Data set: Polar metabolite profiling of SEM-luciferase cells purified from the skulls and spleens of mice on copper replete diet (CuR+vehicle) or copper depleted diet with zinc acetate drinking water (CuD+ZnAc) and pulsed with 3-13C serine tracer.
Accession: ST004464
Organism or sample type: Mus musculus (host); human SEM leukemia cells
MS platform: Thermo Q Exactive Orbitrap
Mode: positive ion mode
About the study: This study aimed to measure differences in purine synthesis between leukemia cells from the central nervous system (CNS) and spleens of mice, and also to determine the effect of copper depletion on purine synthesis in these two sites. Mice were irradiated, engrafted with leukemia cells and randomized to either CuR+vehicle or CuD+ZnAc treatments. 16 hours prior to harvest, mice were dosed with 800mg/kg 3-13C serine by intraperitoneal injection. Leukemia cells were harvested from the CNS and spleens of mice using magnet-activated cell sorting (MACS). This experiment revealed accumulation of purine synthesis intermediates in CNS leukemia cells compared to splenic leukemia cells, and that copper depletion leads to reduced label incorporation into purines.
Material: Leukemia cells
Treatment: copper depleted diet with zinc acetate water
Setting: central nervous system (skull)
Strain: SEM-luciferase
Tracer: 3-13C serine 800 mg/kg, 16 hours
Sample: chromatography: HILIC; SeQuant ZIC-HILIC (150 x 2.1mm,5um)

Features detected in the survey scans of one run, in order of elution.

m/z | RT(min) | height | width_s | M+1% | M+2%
656.055 | 8.16 | 8.6e5 | 9 | - | -
944.128 | 8.16 | 8.3e5 | 11 | - | -
147.123 | 8.16 | 7.6e5 | 25 | - | -
697.067 | 8.16 | 7.6e5 | 10 | - | -
819.108 | 8.16 | 7.3e5 | 10 | - | -
112.039 | 8.16 | 7.2e5 | 10 | - | -
521.961 | 8.16 | 5.7e5 | 26 | - | -
763.053 | 8.16 | 5.2e5 | 9 | - | -
593.546 | 8.16 | 4.9e5 | 8 | 56 | -
163.977 | 8.16 | 4.7e5 | 31 | - | -
564.538 | 8.16 | 4.5e5 | 6 | - | -
646.974 | 8.16 | 4.2e5 | 16 | - | -
574.531 | 8.16 | 4.2e5 | 8 | - | -
110.007 | 8.16 | 4.2e5 | 10 | - | -
80.964 | 8.16 | 3.6e5 | 15 | - | -
476.041 | 8.16 | 3.5e5 | 16 | - | -
210.059 | 8.16 | 3.5e5 | 29 | - | -
324.022 | 8.16 | 3.4e5 | 7 | - | -
73.901 | 8.16 | 3.3e5 | 18 | - | -
278.077 | 8.16 | 2.8e5 | 26 | - | -
648.028 | 8.18 | 9.9e5 | 13 | - | -
688.555 | 8.18 | 7.8e5 | 8 | - | -
833.589 | 8.18 | 7.1e5 | 8 | - | -
634.560 | 8.18 | 6.8e5 | 9 | - | -
689.553 | 8.18 | 5.9e5 | 7 | - | -
149.999 | 8.18 | 5.5e5 | 23 | - | -
643.072 | 8.18 | 5.3e5 | 14 | - | -
677.065 | 8.18 | 4.7e5 | 10 | - | -
130.089 | 8.18 | 4.6e5 | 14 | - | -
700.544 | 8.18 | 3.6e5 | 8 | - | -
384.130 | 8.18 | 3.4e5 | 14 | - | -
835.111 | 8.18 | 3.2e5 | 11 | - | -
89.107 | 8.18 | 3.2e5 | 15 | - | -
646.564 | 8.20 | 8.0e5 | 9 | - | -
132.101 | 8.20 | 5.4e5 | 46 | - | -
126.037 | 8.20 | 4.3e5 | 15 | - | -
638.036 | 8.20 | 3.6e5 | 9 | - | -
574.031 | 8.20 | 3.4e5 | 17 | - | -
147.095 | 8.20 | 3.0e5 | 9 | - | -
125.984 | 8.21 | 9.7e5 | 14 | - | -
